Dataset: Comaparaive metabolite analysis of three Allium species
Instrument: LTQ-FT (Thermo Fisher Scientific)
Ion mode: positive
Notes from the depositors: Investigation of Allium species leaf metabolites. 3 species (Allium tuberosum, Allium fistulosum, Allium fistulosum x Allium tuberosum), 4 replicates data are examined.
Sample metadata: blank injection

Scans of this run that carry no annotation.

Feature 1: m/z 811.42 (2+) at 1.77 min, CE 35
S, over 33%: 680.07 736.61 | M, 8 to 33%: 681.04 723.06 737.48 788.12 1164.55 1165.56 | W, up to 8%: 665.78 666.53 722.36 727.78 788.93 793.28 794.21 801.67 994.47 1065.45 1066.42 1166.55 1221.55 1222.53

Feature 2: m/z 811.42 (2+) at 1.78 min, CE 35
S, over 33%: 680.11 736.56 | M, 8 to 33%: 665.75 666.47 681.04 722.57 737.50 787.86 788.52 793.20 1164.57 1165.64 | W, up to 8%: 723.50 727.79 801.82 994.42 1065.50 1066.48 1166.51 1221.54 1222.68

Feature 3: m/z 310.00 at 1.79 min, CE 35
S, over 33%: 246.06 267.96 281.98 | M, 8 to 33%: 202.01 204.09 244.05 247.04 | W, up to 8%: 177.10 208.11 209.10 210.09 245.09

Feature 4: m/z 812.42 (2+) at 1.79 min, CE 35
S, over 33%: 681.00 737.53 | M, 8 to 33%: 666.80 680.18 723.60 736.76 789.03 794.18 802.72 1165.56 1166.60 | W, up to 8%: 666.09 722.83 728.63 738.59 995.48 996.49 1066.50 1067.46 1164.54 1222.69 1223.68

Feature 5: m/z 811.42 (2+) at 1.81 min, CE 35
S, over 33%: 736.56 | M, 8 to 33%: 665.87 679.80 680.48 722.65 737.51 788.13 1065.47 1164.52 1165.54 | W, up to 8%: 666.67 681.48 727.69 728.56 793.19 793.97 801.65 994.45 1066.46 1166.60 1221.53 1222.64

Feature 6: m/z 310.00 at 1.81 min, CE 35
S, over 33%: 246.06 268.04 281.96 | M, 8 to 33%: 202.01 204.10 244.05 247.04 | W, up to 8%: 177.07 207.98 209.08 245.07

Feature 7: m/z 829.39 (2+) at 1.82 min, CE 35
S, over 33%: 583.35 1058.39 | M, 8 to 33%: 584.43 632.09 680.42 692.60 701.13 707.65 709.87 710.54 811.76 812.60 978.40 1057.42 1059.53 1075.36 1076.39 | W, up to 8%: 538.51 645.00 808.46 960.44 1040.34

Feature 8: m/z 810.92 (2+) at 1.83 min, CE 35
S, over 33%: 680.14 736.32 736.98 | M, 8 to 33%: 666.06 722.64 788.16 793.59 1065.46 1066.51 1164.56 1165.60 1221.63 1222.63 | W, up to 8%: 308.20 456.28 723.51 727.79 780.35 789.02 792.83 994.45 1166.56

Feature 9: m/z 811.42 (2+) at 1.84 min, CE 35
S, over 33%: 680.06 736.28 737.03 | M, 8 to 33%: 666.05 681.04 722.62 727.66 788.20 793.39 801.75 1065.56 1066.60 1164.53 1165.56 1221.54 | W, up to 8%: 456.26 737.91 789.13 794.36 994.59 1166.60 1222.62

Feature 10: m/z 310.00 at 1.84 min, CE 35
S, over 33%: 246.06 267.94 281.97 | M, 8 to 33%: 202.08 203.99 244.10 246.99 | W, up to 8%: 176.99 208.09 209.07 211.19 224.97 240.05 245.11 281.36

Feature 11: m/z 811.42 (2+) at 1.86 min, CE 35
S, over 33%: 680.08 736.63 | M, 8 to 33%: 666.14 681.11 722.69 737.56 787.86 788.61 1065.46 1164.58 1165.60 | W, up to 8%: 308.16 727.74 793.22 794.10 802.17 994.49 1066.44 1166.62 1221.57 1222.61

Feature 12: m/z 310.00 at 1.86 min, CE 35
S, over 33%: 246.06 268.00 281.96 | M, 8 to 33%: 202.02 204.00 244.07 | W, up to 8%: 176.94 208.06 209.08 211.11 245.10 247.04
